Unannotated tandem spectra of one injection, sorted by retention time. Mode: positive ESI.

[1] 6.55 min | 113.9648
113.9636 100 / 111.0150 12
101.0045 10 / 100.9494 7
100.0077 25 / 97.0666 13
92.9990 9 / 92.0020 7
91.0018 46 / 90.9528 20
82.9971 9 / 81.9977 13

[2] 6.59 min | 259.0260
250.0730 12 / 244.8840 11
240.2677 11 / 236.0016 11
223.2090 13 / 223.0477 89
214.9827 13 / 212.9886 12
211.9813 13 / 205.0238 12
202.9999 13 / 202.8982 12
193.0360 14 / 184.1227 12
169.0211 12 / 167.0226 18
149.0107 72 / 131.0033 100
112.9930 12 / 101.0600 13
95.0844 14 / 84.9616 13

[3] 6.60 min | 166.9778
162.0069 10 / 157.0209 9
151.0388 11 / 149.9589 5
149.0862 13 / 149.0139 17
145.0572 9 / 143.9990 21
140.9542 8 / 131.0034 28
125.9875 35 / 124.9590 8
121.9566 8 / 119.0068 11
112.9918 11 / 111.0449 3
102.9693 11 / 84.9610 100

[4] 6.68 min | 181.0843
181.0813 100 / 177.9783 11
177.0166 15 / 170.9836 10
160.9541 11 / 159.9705 27
159.9283 9 / 158.9750 9
157.0186 9 / 149.0160 11
142.0764 13 / 141.9566 30
141.9239 16 / 141.0938 9
139.9245 24 / 139.0714 10
137.1377 13 / 123.0826 29
103.9572 9 / 97.9691 11
84.9625 10 / 83.0233 9

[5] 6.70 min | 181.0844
181.0859 100 / 165.0434 11
164.9412 11 / 159.9689 22
159.9283 12 / 152.0770 10
142.9647 11 / 141.9586 33
141.9207 20 / 140.9489 15
137.0201 13 / 131.0014 10
130.9689 8 / 123.0810 21
123.0408 25 / 121.1047 13
118.9190 10 / 113.9631 10
110.1143 12 / 102.9517 11
97.9705 24 / 84.9411 8

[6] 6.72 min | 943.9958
943.9888 100 / 875.0551 16
868.8360 14 / 850.9066 17
737.2148 12 / 668.4518 13
641.2062 14 / 633.7640 13
603.0621 14 / 590.7663 14
464.1385 12 / 428.4193 20
390.9780 14 / 320.1639 14
318.9744 12 / 300.9975 13
291.0433 13 / 277.9305 14
270.1931 12 / 242.9438 15
238.9792 14 / 159.0928 14

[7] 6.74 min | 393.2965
393.2991 100 / 391.2129 7
370.9992 10 / 361.0347 7
346.8707 6 / 320.8631 6
281.1737 6 / 278.0159 8
275.0876 7 / 243.0784 8
237.1053 8 / 223.0507 9
222.0447 6 / 184.9394 7
180.9884 6 / 173.0120 6
166.9394 9 / 156.8927 8
153.0574 8 / 152.0798 7
149.0247 8 / 131.0014 7

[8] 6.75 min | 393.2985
393.2940 100 / 388.9393 7
358.9818 7 / 358.9178 11
349.9477 8 / 338.0644 7
279.1800 8 / 259.0208 7
237.9890 9 / 233.0500 8
223.0659 7 / 218.9924 8
205.0409 12 / 199.1104 10
172.9941 10 / 162.0765 9
146.9827 7 / 139.0084 7
109.0683 7 / 97.0681 8
96.0535 10 / 80.9466 7

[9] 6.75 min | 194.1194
194.1168 100 / 185.9964 10
185.0239 16 / 182.9019 11
171.9579 37 / 169.9680 15
167.0265 15 / 164.9883 14
153.9442 15 / 152.9496 28
138.0668 38 / 135.0447 37
134.9651 15 / 134.9396 16
133.0842 13 / 123.9614 12
123.0494 12 / 109.9590 13
108.9624 13 / 107.9608 54
107.0536 13 / 99.9763 9

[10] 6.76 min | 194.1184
194.1213 93 / 189.0491 18
178.0791 17 / 173.0840 17
173.0447 18 / 170.9644 22
169.9621 38 / 164.9861 16
160.0535 18 / 158.0186 30
153.9466 21 / 151.9503 68
151.1082 21 / 149.1336 17
149.0115 35 / 148.9917 16
135.0446 63 / 134.0227 19
109.9598 100 / 108.9629 16
107.0459 17 / 84.0714 19

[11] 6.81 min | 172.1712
172.1702 100 / 167.0246 9
158.0652 3 / 154.9368 6
153.1257 4 / 153.0058 9
149.9399 19 / 149.0137 5
148.9832 15 / 142.9805 7
132.0022 20 / 131.9746 4
131.9293 13 / 130.9742 8
129.9813 12 / 116.0739 5
115.0753 9 / 114.9655 5
93.0718 7 / 90.9039 8
88.0722 7 / 86.9785 5

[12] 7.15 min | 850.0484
850.0460 20 / 816.1707 5
810.0121 10 / 809.0130 17
808.1362 5 / 808.0002 100
807.9258 5 / 775.1322 5
695.9622 5 / 693.9963 9
675.9785 10 / 655.9924 6
645.6306 5 / 523.9609 8
446.9662 5 / 389.3913 6
386.8525 5 / 246.9238 5
245.9440 6 / 227.9266 7
215.8793 5 / 127.9863 6

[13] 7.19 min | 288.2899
270.2786 70 / 264.0031 50
257.9449 64 / 256.1118 58
253.1935 86 / 248.0348 84
247.0142 50 / 235.0654 92
232.8912 52 / 228.9294 56
228.2909 90 / 228.0776 64
222.2679 78 / 220.9729 64
214.1262 86 / 207.9591 60
197.0499 60 / 182.9070 92
167.1028 100 / 163.9780 58
123.9561 48 / 110.1036 62

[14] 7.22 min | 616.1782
616.1733 100 / 614.1885 10
580.9658 9 / 575.0347 8
557.1570 26 / 498.1505 26
497.1566 11 / 483.1331 13
455.9922 10 / 353.9601 9
349.9631 10 / 327.9680 11
320.8668 8 / 314.0664 9
285.9523 10 / 269.9362 14
255.9129 9 / 248.9753 9
245.1545 8 / 229.9236 21
227.9279 19 / 223.0396 9

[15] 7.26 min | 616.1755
616.1774 100 / 614.1885 4
585.4760 2 / 558.1716 9
557.1653 32 / 555.1679 2
500.1571 3 / 499.1517 14
498.1521 31 / 497.1429 7
496.1562 4 / 483.1421 2
482.1259 4 / 481.1280 4
413.9618 3 / 354.9429 3
329.9584 2 / 248.9224 3
246.9199 3 / 210.9224 3
187.9474 2 / 151.0002 2

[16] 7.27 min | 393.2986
393.2965 100 / 357.0343 13
340.1497 9 / 314.8996 8
301.0313 11 / 299.9938 8
299.8896 10 / 292.8903 10
278.0254 9 / 277.8661 8
259.0296 9 / 250.8398 12
237.1060 9 / 227.1267 16
224.9396 8 / 221.0341 8
180.0842 10 / 172.0776 9
165.0946 9 / 157.0165 11
137.0585 10 / 128.9848 11

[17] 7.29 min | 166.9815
164.0600 7 / 162.0113 8
159.0223 4 / 149.9525 13
149.0998 8 / 149.0051 4
144.0018 15 / 142.9830 6
131.0041 24 / 126.0863 5
125.9868 39 / 119.8590 3
117.9903 7 / 114.9657 6
109.0688 7 / 102.9723 18
98.9776 3 / 84.9988 7
84.9605 100

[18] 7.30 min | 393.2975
393.2963 100 / 391.1959 11
360.0087 9 / 359.9216 8
356.9124 8 / 339.8433 10
337.9360 9 / 335.1662 9
333.7749 9 / 331.8911 7
329.9445 10 / 319.0835 8
316.9549 9 / 315.9535 8
309.9469 9 / 294.9654 8
281.1739 9 / 251.0425 10
237.1180 9 / 226.0503 9
178.9962 15 / 137.0580 9

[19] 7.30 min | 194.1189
194.1189 100 / 175.0325 7
172.9489 5 / 166.0737 9
160.9163 9 / 152.9527 14
151.9490 22 / 138.0683 23
135.0467 27 / 133.0761 7
132.8856 7 / 131.0034 9
128.9321 7 / 126.0540 7
126.0389 7 / 109.9604 6
107.9608 16 / 99.9856 6
95.0523 6 / 74.9777 9

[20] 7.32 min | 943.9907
943.9995 100 / 789.0408 16
783.3676 20 / 766.5120 17
724.3988 15 / 710.3339 16
649.0837 15 / 632.7134 18
610.1899 19 / 568.7045 17
472.8029 17 / 471.2536 18
412.1061 22 / 389.0074 15
365.1591 19 / 313.0648 17
298.9898 25 / 248.0610 17
175.0309 15 / 121.0631 17
120.0780 14 / 115.0348 15

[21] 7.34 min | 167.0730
167.0726 10 / 162.0098 13
149.0125 10 / 143.9990 15
143.0592 5 / 139.1161 2
134.9436 5 / 132.0068 4
131.0029 33 / 126.0215 5
125.9882 22 / 125.9531 4
120.9848 5 / 116.0030 4
112.9941 4 / 102.9724 9
95.0550 5 / 85.9637 3
84.9612 100

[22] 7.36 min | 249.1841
249.1821 100 / 246.0222 4
240.9469 4 / 233.1145 7
229.1314 8 / 205.0184 6
203.9366 6 / 193.0052 5
192.0993 5 / 189.9651 7
186.9868 6 / 167.0327 3
166.9812 7 / 160.0665 8
149.0137 6 / 147.9512 7
139.1160 8 / 131.0024 4
111.0317 6 / 99.9878 5
97.1035 16

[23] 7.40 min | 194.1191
194.1203 100 / 183.0766 10
175.0535 12 / 174.8780 12
172.1016 9 / 169.9627 25
168.0344 9 / 167.0690 32
154.0190 10 / 153.9473 20
151.9511 11 / 151.0889 11
138.0636 10 / 135.0433 63
133.0191 9 / 131.0659 9
109.9627 21 / 109.0624 9
107.9613 12 / 107.9397 8
102.8890 10 / 98.9894 10

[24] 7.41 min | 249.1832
249.1844 100 / 245.0942 16
237.0883 8 / 236.0916 22
228.0878 6 / 227.0820 14
215.0772 6 / 210.9454 6
202.9987 8 / 193.0007 7
192.0192 8 / 187.1195 9
178.0966 8 / 178.0584 43
177.0076 6 / 135.0809 33
135.0385 10 / 131.9380 9
119.0889 8 / 115.0717 9
110.9773 7 / 86.9780 7

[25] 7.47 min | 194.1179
194.1211 100 / 188.0915 19
182.0675 16 / 174.8848 16
173.0895 18 / 169.9867 21
167.0730 78 / 158.0238 16
153.9495 17 / 152.9543 31
151.9492 50 / 149.0154 17
140.9457 14 / 137.0607 24
135.1187 16 / 135.0441 60
133.1039 15 / 120.9566 25
116.9871 16 / 110.0732 16
109.9615 27 / 107.9624 29

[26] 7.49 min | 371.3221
354.1205 12 / 346.0485 11
332.9228 11 / 331.9619 12
331.1517 10 / 301.1626 15
297.0985 10 / 283.0830 10
271.0113 11 / 269.9293 12
269.2660 28 / 268.2648 100
240.9009 12 / 238.8879 12
225.1524 14 / 170.8885 12
147.0628 13 / 139.0123 11
129.0567 87 / 111.0472 22
109.1013 11 / 85.0297 20

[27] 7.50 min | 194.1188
194.1211 100 / 185.0286 10
184.9862 7 / 183.0940 8
175.0257 9 / 173.1160 9
171.9593 8 / 169.9629 20
164.9884 8 / 160.0927 10
155.9778 10 / 149.0144 20
148.9898 8 / 135.0439 8
134.9956 7 / 131.0038 13
129.0197 9 / 118.9267 7
109.9612 42 / 107.9608 27
107.0906 7 / 83.0199 8

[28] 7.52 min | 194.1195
194.1179 100 / 191.0214 10
178.9681 12 / 177.1268 13
177.0271 14 / 169.9557 9
162.9937 10 / 155.0005 11
154.9552 16 / 153.9503 11
152.9409 10 / 151.9529 31
150.1062 12 / 139.0107 14
135.9099 14 / 135.0434 14
133.0838 11 / 132.8899 8
124.0394 12 / 110.9637 9
107.9597 30 / 107.0479 12

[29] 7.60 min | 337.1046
337.1037 100 / 335.2235 17
327.9949 15 / 311.0069 19
303.9944 21 / 301.0334 15
295.1539 14 / 288.9652 19
279.2300 19 / 272.2074 16
261.1037 18 / 249.1519 17
243.0325 14 / 238.9154 17
224.9376 14 / 218.0744 14
204.9243 15 / 184.9929 15
183.1676 17 / 168.9819 18
150.9005 23 / 121.1014 15

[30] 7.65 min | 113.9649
113.9654 100 / 101.0063 16
100.0072 12 / 92.0022 40
91.0018 76 / 90.9477 21
88.9946 6 / 88.9568 16
82.9975 27

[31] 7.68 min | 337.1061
337.1050 100 / 335.2216 6
333.1671 5 / 321.2768 6
307.1625 6 / 295.0149 4
293.1873 4 / 292.8889 4
292.1438 5 / 277.1563 5
275.8880 4 / 258.8674 4
257.0097 4 / 209.0793 4
185.0306 4 / 184.9909 8
183.8933 5 / 171.1168 4
168.9776 10 / 137.0978 4
121.0173 4 / 120.0783 5

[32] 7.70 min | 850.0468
850.0409 18 / 809.0110 25
807.9983 100 / 733.1302 6
663.8225 5 / 645.2670 5
563.1253 6 / 555.1490 5
543.9703 9 / 397.9915 5
382.7397 5 / 376.7802 5
346.9835 5 / 319.9358 7
260.9943 4 / 245.9384 6
234.9648 7 / 228.9108 6
210.9227 5 / 175.9885 5
161.0315 7 / 104.1093 5

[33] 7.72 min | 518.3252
518.3275 100 / 507.4939 2
501.3200 2 / 500.3139 7
498.5011 3 / 461.2208 2
441.2516 2 / 404.0060 1
367.2914 2 / 263.1514 2
258.1129 3 / 231.0581 1
185.0773 5 / 184.0745 55
184.0404 2 / 143.1057 1
136.9324 2 / 125.0007 3
105.1298 2 / 104.1086 31
87.1015 2 / 86.0990 7

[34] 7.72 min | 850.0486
850.0455 16 / 847.5028 5
846.7856 6 / 809.0083 20
807.9980 100 / 805.7438 5
675.9891 11 / 617.0324 5
571.8054 4 / 547.9594 4
468.7288 5 / 452.9666 5
420.4001 5 / 378.9583 6
358.9826 5 / 343.1401 4
265.0138 5 / 248.9197 7
227.9300 7 / 165.9417 5
151.0074 5 / 139.0735 5

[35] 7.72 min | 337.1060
337.1067 100 / 331.2170 8
295.1551 10 / 289.0861 9
288.8006 10 / 262.9925 11
262.9156 11 / 253.0807 12
234.9794 10 / 229.0794 8
223.0782 10 / 218.8760 13
204.9917 7 / 184.9875 10
180.9039 11 / 155.9532 10
147.0481 9 / 142.0989 10
131.9362 8 / 116.9756 9
99.0830 13 / 99.0475 11

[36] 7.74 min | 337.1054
337.1053 100 / 335.1603 9
331.2193 11 / 319.2327 11
308.9557 9 / 303.2271 9
302.2672 9 / 296.8957 8
291.1380 20 / 276.8846 8
236.9168 9 / 181.0863 13
171.0709 7 / 168.0716 14
166.9773 11 / 151.0039 10
139.0799 10 / 139.0079 10
124.0484 8 / 112.9251 9
112.1256 9 / 97.0666 7

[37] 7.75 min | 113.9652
113.9652 100 / 103.0120 17
101.0050 24 / 100.9451 32
97.9923 18 / 96.0470 16
92.0020 20 / 91.0946 17
91.0049 97 / 90.9493 72
90.0030 18 / 86.9431 13
81.9963 23

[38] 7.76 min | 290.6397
258.0388 15 / 257.9892 16
247.0103 12 / 240.1038 20
223.0641 12 / 210.9680 18
201.0911 86 / 198.9699 16
192.9568 12 / 184.0742 63
181.0298 17 / 173.0978 100
162.9462 44 / 145.1033 24
136.9326 17 / 132.0912 12
125.0000 39 / 118.9237 13
112.9910 22 / 104.1079 68
91.0574 16 / 81.0729 11

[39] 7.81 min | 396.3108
396.3134 100 / 394.3002 21
394.2293 10 / 393.2010 10
379.3080 11 / 351.2445 11
335.0141 10 / 315.8454 11
309.1200 11 / 293.9460 10
255.0361 17 / 231.0375 9
213.1193 16 / 181.1556 10
177.0147 11 / 168.0760 14
160.9738 10 / 145.1125 10
140.9724 11 / 121.1065 10
95.0868 11 / 85.0303 44

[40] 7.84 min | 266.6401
240.1173 47 / 239.8388 46
229.8513 44 / 228.1147 47
221.1511 67 / 212.1527 74
209.8394 56 / 194.1350 52
193.1352 47 / 193.0836 43
192.9527 45 / 192.1155 51
184.0736 100 / 167.0472 44
152.0215 46 / 125.0370 47
112.9932 83 / 109.1049 41
104.0986 57 / 97.1002 47
95.0877 95 / 86.0961 43

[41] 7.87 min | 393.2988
393.3044 100 / 361.1239 9
359.6961 13 / 338.6602 11
319.0091 10 / 307.1519 13
294.9352 13 / 293.9790 10
283.0549 13 / 234.9893 10
234.1015 10 / 227.9479 10
205.9254 10 / 183.0992 10
179.0677 14 / 157.0690 11
150.0435 9 / 131.0041 16
123.0725 9 / 121.0291 12
97.0658 11 / 75.9933 15

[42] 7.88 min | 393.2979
393.3014 100 / 391.2229 7
364.0321 8 / 353.1695 10
323.1045 6 / 320.0012 6
317.1389 6 / 315.8570 6
298.9458 8 / 293.2263 6
291.2045 7 / 289.8972 7
269.1503 8 / 239.0454 7
224.0085 7 / 192.8911 6
181.0819 14 / 177.0144 6
149.0249 14 / 99.9880 6
95.0883 8 / 85.0288 6

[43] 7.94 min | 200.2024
200.2017 100 / 192.1206 4
191.0255 5 / 183.0987 4
182.9886 4 / 182.9664 11
181.1586 6 / 176.9718 9
166.0561 7 / 160.9277 4
159.9458 5 / 158.9660 7
153.9895 8 / 142.0843 4
128.9498 5 / 128.0117 4
123.0814 6 / 114.9246 3
113.9590 3 / 102.0932 4
88.0763 5 / 80.9498 2

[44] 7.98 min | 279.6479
258.0408 7 / 257.1052 5
252.1396 6 / 241.1035 13
240.1013 100 / 239.0960 7
220.1784 7 / 198.9655 6
184.0749 61 / 181.0271 9
166.0628 9 / 162.9469 12
154.9410 5 / 136.9303 15
125.0007 48 / 121.0198 7
118.9227 7 / 112.9928 24
105.1105 6 / 104.1093 27
86.0979 23 / 81.0700 5

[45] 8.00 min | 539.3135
539.3119 28 / 509.7838 6
507.4964 7 / 498.9947 5
498.4863 12 / 483.2517 16
483.1989 3 / 460.4935 3
423.0346 3 / 406.9555 3
371.1747 5 / 357.8008 4
338.2775 5 / 337.2737 9
240.1013 8 / 214.0144 4
210.0806 4 / 184.0739 100
177.0114 3 / 166.0656 5
146.9829 21 / 86.0985 11

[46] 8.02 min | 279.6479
261.2508 16 / 245.2256 17
240.1011 100 / 228.1046 13
204.0827 14 / 204.0251 18
184.0732 22 / 169.9757 13
166.9765 12 / 166.0636 23
165.0893 19 / 162.9507 14
145.0213 17 / 136.9400 15
125.0006 13 / 113.9637 17
112.9931 27 / 109.0979 13
99.0824 16 / 93.0661 12
87.0992 13 / 86.0973 44

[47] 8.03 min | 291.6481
271.1217 13 / 269.0702 16
261.0234 20 / 246.0451 14
240.0993 100 / 229.0764 14
224.0975 13 / 198.9686 14
186.0867 15 / 184.0744 69
172.1002 15 / 165.0525 13
162.9454 17 / 161.1003 15
151.0444 14 / 149.0128 22
125.0014 30 / 119.0226 16
112.9895 15 / 105.1058 13
93.0718 13 / 86.0974 54

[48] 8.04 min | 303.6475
287.2074 16 / 274.1186 24
268.2208 16 / 267.0906 17
244.1336 15 / 240.1004 100
234.9319 20 / 229.1237 20
227.0583 21 / 216.9815 16
204.9772 16 / 188.9592 17
184.0745 86 / 180.9592 45
167.1426 18 / 162.9491 74
134.0166 18 / 127.0705 15
125.0064 21 / 112.9913 18
104.1083 49 / 86.0971 44

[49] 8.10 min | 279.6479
271.1460 11 / 240.1017 46
228.9773 16 / 224.1067 9
210.9704 16 / 198.9695 14
192.9535 8 / 184.0739 100
180.9590 23 / 167.0454 14
162.9482 29 / 158.0435 9
154.9440 9 / 136.9327 41
131.0027 17 / 125.0006 29
118.9217 32 / 112.9924 30
104.1084 80 / 95.0874 11
86.0980 22 / 81.0709 13

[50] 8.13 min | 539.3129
539.3129 44 / 526.3342 3
502.3314 2 / 498.4945 3
484.2487 6 / 483.2496 34
473.1997 2 / 337.2768 6
337.2079 3 / 258.1096 4
184.0742 100 / 166.0633 4
163.0166 2 / 162.9475 3
146.9839 7 / 136.9317 2
133.1017 2 / 125.0009 20
105.1110 3 / 104.1081 70
86.0983 10 / 81.0727 2

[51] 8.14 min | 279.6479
258.0423 23 / 250.1123 22
240.0991 29 / 216.9783 15
210.9713 33 / 208.0030 12
198.9671 15 / 184.0733 100
180.9573 16 / 172.9487 12
162.9466 42 / 139.0350 12
136.9328 22 / 131.0016 27
125.0000 27 / 118.9228 29
112.9927 38 / 109.1021 14
104.1084 60 / 91.0548 12
86.0977 31 / 81.0713 27

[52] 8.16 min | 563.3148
563.3076 12 / 550.3259 7
533.7798 5 / 367.1952 4
337.2151 3 / 316.0781 3
295.2489 3 / 267.9579 3
267.0554 3 / 260.1368 3
240.1013 3 / 192.8486 3
184.0744 100 / 179.1054 4
164.9949 3 / 158.0640 3
146.9828 4 / 131.0866 3
125.0006 22 / 123.0815 2
104.1078 55 / 86.0970 5

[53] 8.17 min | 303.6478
277.0116 38 / 267.1265 52
247.0824 54 / 231.1068 48
228.9775 100 / 224.0951 39
210.9756 37 / 205.0453 34
194.9527 34 / 191.0407 40
189.1354 47 / 184.0740 60
169.0199 56 / 158.0417 55
153.0271 38 / 132.0925 48
119.0753 33 / 114.9920 35
104.1112 73 / 86.1020 53
81.0681 46 / 79.0559 37

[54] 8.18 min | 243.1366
243.1356 100 / 240.9843 11
224.9331 9 / 217.8898 11
214.1105 8 / 210.9269 9
202.0034 10 / 198.9602 12
198.0476 12 / 197.0145 6
179.9397 9 / 176.9782 12
168.0640 10 / 159.9689 6
150.9710 8 / 142.0891 7
138.9644 3 / 125.1360 6
119.9964 6 / 102.9724 9
99.0811 15 / 96.9353 9

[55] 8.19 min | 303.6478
278.9687 84 / 270.8895 100
268.1078 74 / 246.9886 61
243.0537 68 / 229.9825 65
224.9144 72 / 221.2367 74
185.0490 68 / 184.0800 61
181.0302 74 / 176.0370 60
159.1153 68 / 157.0191 86
136.9302 77 / 134.1076 70
131.0057 65 / 105.1129 72
105.0692 58 / 97.9932 98
91.0587 100 / 83.0223 63

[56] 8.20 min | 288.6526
284.9424 10 / 279.1332 13
277.1538 33 / 274.0207 18
271.0589 10 / 269.1909 11
254.0843 11 / 248.8904 13
241.1066 24 / 241.0109 12
240.1006 44 / 229.0686 13
221.9723 10 / 186.0813 13
184.0773 100 / 181.0262 33
172.9514 15 / 143.0094 11
139.0323 22 / 125.0013 15
105.0329 13 / 86.0956 11

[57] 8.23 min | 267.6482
258.0318 19 / 240.0986 97
228.9797 16 / 225.0884 18
219.8560 23 / 212.1445 14
211.1022 20 / 210.0972 18
184.0763 100 / 181.0351 16
180.9586 24 / 166.0655 25
162.9555 14 / 158.0450 16
136.9311 20 / 131.0077 21
124.9993 55 / 118.9219 19
104.1090 25 / 92.0201 14
86.0979 41 / 81.0710 21

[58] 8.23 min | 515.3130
515.3130 90 / 460.2504 18
459.2506 53 / 445.2463 9
383.0060 8 / 314.2804 20
313.2755 100 / 286.9448 9
267.1353 11 / 240.0964 12
239.2412 12 / 210.9653 14
203.0542 8 / 184.0750 58
146.9818 85 / 140.0686 12
125.0000 8 / 118.9223 12
105.1106 8 / 104.1095 51
103.0779 8 / 86.0979 50

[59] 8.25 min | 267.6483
245.9665 13 / 244.8671 18
240.0993 53 / 212.1549 30
210.0905 12 / 190.0389 13
185.0522 15 / 184.0723 100
180.9549 16 / 171.0332 16
165.1639 12 / 163.0187 15
155.0482 15 / 152.0359 14
143.0322 12 / 139.0779 13
136.9308 13 / 131.0009 15
118.9226 34 / 114.0134 16
104.1104 16 / 86.0979 19

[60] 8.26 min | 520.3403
520.3439 100 / 518.3204 34
516.4974 3 / 508.6748 3
503.3299 3 / 502.3212 11
460.2536 3 / 459.2461 14
393.3027 3 / 371.1615 4
337.2743 6 / 313.2771 5
312.1734 3 / 209.0464 3
185.0802 6 / 184.0737 72
166.0664 4 / 146.9844 9
125.1363 3 / 125.0010 13
104.1091 37 / 86.0974 7

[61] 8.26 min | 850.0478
850.0420 12 / 846.9553 5
808.9924 20 / 808.7416 5
807.9994 100 / 675.9955 8
655.9745 6 / 623.0499 6
583.9777 9 / 563.9631 8
543.9628 8 / 471.9508 7
409.9358 5 / 379.7334 5
245.9404 8 / 225.1090 6
209.9478 5 / 184.0777 5
181.0854 5 / 180.9637 5
175.9891 5 / 167.9415 6

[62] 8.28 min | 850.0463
809.0067 23 / 807.9975 100
807.8907 5 / 675.9876 6
651.0186 4 / 563.9572 5
556.8180 4 / 423.0322 4
384.0225 4 / 332.9775 6
318.8516 5 / 267.0258 6
239.1016 5 / 231.9067 6
228.9202 5 / 212.9196 4
211.0674 4 / 210.9333 5
209.9521 7 / 180.9591 5
175.9859 4 / 153.9868 5

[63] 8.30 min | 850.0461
850.0522 14 / 808.9937 30
807.9996 100 / 675.9718 11
655.9629 7 / 635.9776 5
622.3586 5 / 603.7385 5
543.9753 10 / 476.2791 6
467.1902 6 / 454.2966 8
420.4637 6 / 412.9904 5
359.9472 8 / 322.9091 5
247.9341 7 / 245.9372 8
230.9298 6 / 183.9555 5
175.9896 9 / 169.9523 6

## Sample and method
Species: Mus musculus
MS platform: maXis 4G
Study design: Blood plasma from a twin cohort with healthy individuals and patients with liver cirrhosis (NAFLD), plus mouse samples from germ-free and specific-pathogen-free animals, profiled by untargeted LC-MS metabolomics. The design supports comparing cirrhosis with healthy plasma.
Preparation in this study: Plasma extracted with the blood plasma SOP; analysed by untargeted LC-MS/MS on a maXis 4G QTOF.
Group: germ-free mouse
Project: Nobel twin study blood plasma
MassIVE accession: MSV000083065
